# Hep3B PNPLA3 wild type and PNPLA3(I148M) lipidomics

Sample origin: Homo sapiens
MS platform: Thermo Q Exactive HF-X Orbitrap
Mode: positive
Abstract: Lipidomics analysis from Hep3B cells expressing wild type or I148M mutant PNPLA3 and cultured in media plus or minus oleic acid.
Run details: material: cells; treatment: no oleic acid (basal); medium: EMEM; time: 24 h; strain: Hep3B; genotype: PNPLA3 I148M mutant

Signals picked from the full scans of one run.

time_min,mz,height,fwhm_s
12.26,600.4675,1.1e6,29
12.26,920.6197,1.1e6,8
12.26,729.6599,9.6e5,13
12.26,901.5785,7.3e5,4
12.26,728.5206,7.2e5,23
12.26,860.5406,7.1e5,6
12.27,685.6237,7.4e6,29
12.27,702.6215,6.7e6,25
12.27,667.6132,1.7e6,29
12.27,719.6074,8.9e5,15
12.27,592.5374,6.7e5,11
12.29,886.6312,2.8e6,15
12.29,246.1010,8.2e5,22
12.29,496.4204,8.0e5,31
12.30,614.4833,1.7e6,32
12.30,628.4994,1.1e6,35
12.30,540.4468,1.0e6,30
12.30,778.5976,1.0e6,30
12.30,718.6454,9.7e5,22
12.32,745.6554,1.4e6,14
12.32,665.5981,1.4e6,18
12.32,702.5354,1.2e6,23
12.32,702.6515,1.1e6,56
12.32,699.6026,1.1e6,24
12.32,601.4713,6.2e5,11
12.33,844.5836,2.9e6,8
12.33,682.6530,2.3e6,25
12.33,570.4573,1.8e6,29
12.33,791.5731,7.0e5,8
12.33,723.5102,6.6e5,21
12.33,730.6825,6.5e5,13
12.34,821.5842,1.6e6,12
12.34,482.4049,1.3e6,25
12.34,644.4937,8.6e5,49
12.36,683.6079,1.5e6,27
12.36,723.6011,1.5e6,19
12.36,742.5729,1.5e6,24
12.36,584.4728,1.1e6,25
12.36,707.6046,1.0e6,11
12.36,608.5241,8.4e5,7
12.36,438.3784,7.4e5,24
12.36,468.3890,6.6e5,23
12.36,814.6066,6.3e5,7
12.37,832.5821,8.0e6,24
12.37,665.6548,1.8e6,22
12.37,658.5095,1.6e6,25
12.37,828.6217,8.5e5,19
12.37,313.3210,7.4e5,18
12.37,578.5223,6.4e5,6
12.39,274.2737,1.3e6,18
12.39,784.6695,1.3e6,6
12.39,657.5930,1.0e6,26
12.39,803.8954,6.1e5,15
12.40,768.5897,8.2e6,10
12.40,526.4311,1.8e6,29
12.40,512.4153,9.0e5,27
12.40,778.1985,7.3e5,6
12.40,802.5599,7.1e5,17
12.40,791.0476,7.0e5,15
12.40,743.5767,6.5e5,11
12.42,718.5736,7.6e6,17
12.42,882.5983,2.0e6,4
12.42,577.5188,1.3e6,14
12.42,848.5557,1.0e6,14
12.42,586.5166,9.5e5,3
12.43,856.5814,4.3e6,4
12.43,858.5967,3.0e6,6
12.43,744.5885,1.9e6,16
12.43,556.4416,1.0e6,29
12.43,730.5718,6.5e5,5
12.45,546.5240,2.8e6,5
12.45,564.5344,2.1e6,7
12.45,772.5223,1.8e6,4
12.45,820.6211,9.3e5,5
12.45,1621.1953,7.9e5,4
12.46,932.6218,6.5e6,5
12.46,655.5654,3.5e6,7
12.46,1465.1685,1.8e6,3
12.46,915.5949,1.8e6,4
12.46,780.5906,1.3e6,6
12.46,653.5499,1.1e6,8
12.48,740.4178,6.5e6,4
12.48,728.7890,6.2e6,4
12.48,766.7485,5.8e6,3
12.48,754.4948,5.6e6,3
12.48,1570.1744,4.7e6,5
12.48,1594.1766,3.4e6,6
12.48,741.4364,3.1e6,6
12.48,1518.1429,2.8e6,8
12.48,1544.1559,2.8e6,17
12.48,729.7757,2.8e6,7
12.48,1516.1281,2.5e6,7
12.48,1568.1591,2.5e6,4
12.48,1506.1433,2.2e6,8
12.48,757.6211,2.0e6,6
12.49,734.2030,2.5e6,8
12.49,1491.1882,1.4e6,4
12.51,1502.1160,2.7e6,8
12.51,1138.8567,2.4e6,9
12.52,734.6307,6.9e6,8
12.52,214.3982,5.0e6,23
12.52,759.0672,2.2e6,5
12.52,302.7937,2.0e6,24
12.52,601.5184,1.5e6,7
12.54,863.6344,5.6e6,13
12.54,728.7793,3.8e6,4
12.54,740.4277,3.5e6,4
12.54,1649.1567,2.5e6,9
12.55,629.5501,7.6e6,7
12.55,760.4561,4.6e6,16
12.55,760.7577,3.0e6,6
12.55,761.1838,1.9e6,10
12.56,214.4028,3.1e6,5
12.56,761.1995,2.5e6,17
12.56,889.5787,2.4e6,7
12.58,1556.1484,1.6e6,19
12.59,767.7722,3.8e6,16
12.61,1579.1498,4.9e6,9
12.61,760.2001,4.8e6,18
12.61,760.9896,4.1e6,14
12.61,779.5579,1.9e6,11
12.62,760.7133,4.9e6,13
12.62,755.4774,4.4e6,20
12.62,1526.1155,2.1e6,7
12.62,761.9740,2.0e6,8
12.62,1543.1483,1.8e6,22
12.64,1901.4539,1.9e6,6
12.65,651.5340,6.3e6,9
12.65,1578.1464,6.1e6,8
12.65,760.4323,4.1e6,8
12.65,761.4374,2.2e6,7
12.67,1544.6578,2.5e6,10
12.67,1581.1592,1.7e6,7
12.68,761.6517,5.5e6,6
12.68,1452.0979,2.6e6,12
12.68,728.6033,2.6e6,3
12.68,1152.3666,2.4e6,10
12.68,302.7888,1.6e6,24
12.69,1542.1411,2.5e6,18
12.69,908.6176,2.2e6,16
12.69,798.5397,2.0e6,31
12.69,551.5032,1.8e6,4
12.71,787.5184,3.9e6,20
12.71,771.5734,2.6e6,18
12.71,844.5360,1.6e6,9
12.71,1569.1643,1.2e6,8
12.72,910.6448,2.2e6,7
12.72,825.6181,1.7e6,13
12.72,785.0838,1.7e6,9
12.75,790.6127,5.2e6,18
12.75,787.5347,2.7e6,9
12.75,788.6497,1.8e6,13
12.75,786.9983,1.5e6,10
12.75,794.1037,1.4e6,7
12.77,786.5144,6.8e6,20
12.77,786.1958,1.9e6,10
12.78,750.5432,3.4e6,4
12.78,793.0867,3.0e6,23
12.78,865.5787,2.3e6,10
12.78,741.5221,2.1e6,8
12.80,605.5491,6.7e6,7
12.80,882.6061,4.7e6,9
12.80,780.1916,3.0e6,23
12.81,1436.0672,6.7e6,7
12.83,740.5189,4.5e6,10
12.84,1532.1523,6.1e6,11
12.87,767.5389,3.0e6,10
12.87,780.5536,1.9e6,10
12.87,1526.1134,1.5e6,8
12.88,1570.1779,3.4e6,11
12.88,920.6206,1.5e6,6
12.90,750.5239,2.2e6,8
12.90,738.6528,2.1e6,5
12.91,766.5352,7.4e6,10
12.91,963.9045,5.4e6,6
12.91,1596.1935,3.1e6,11
12.91,1557.1554,2.5e6,16
12.91,537.5350,1.5e6,21
12.93,817.3864,1.0e6,14
12.94,866.5886,3.1e6,9
12.94,864.5751,1.3e6,7
12.94,795.5290,1.1e6,8
12.96,526.4307,1.0e6,9
12.96,302.7923,9.9e5,15
12.96,540.4464,7.3e5,4
12.96,556.4424,6.5e5,7
12.97,654.5529,1.5e6,5
12.97,754.6169,1.5e6,12
12.98,985.8808,7.4e6,17
12.98,1486.0836,5.3e6,7
12.98,1000.8991,2.4e6,14
12.98,751.5930,8.9e5,5
12.98,1550.1134,7.6e5,4
13.00,1578.1467,5.1e6,10
13.00,1005.8549,2.4e6,7
13.00,1503.1204,1.6e6,9
13.01,1916.8909,1.6e6,7
13.01,1929.8974,1.4e6,7
13.01,934.6361,1.3e6,15
13.01,852.5078,1.2e6,7
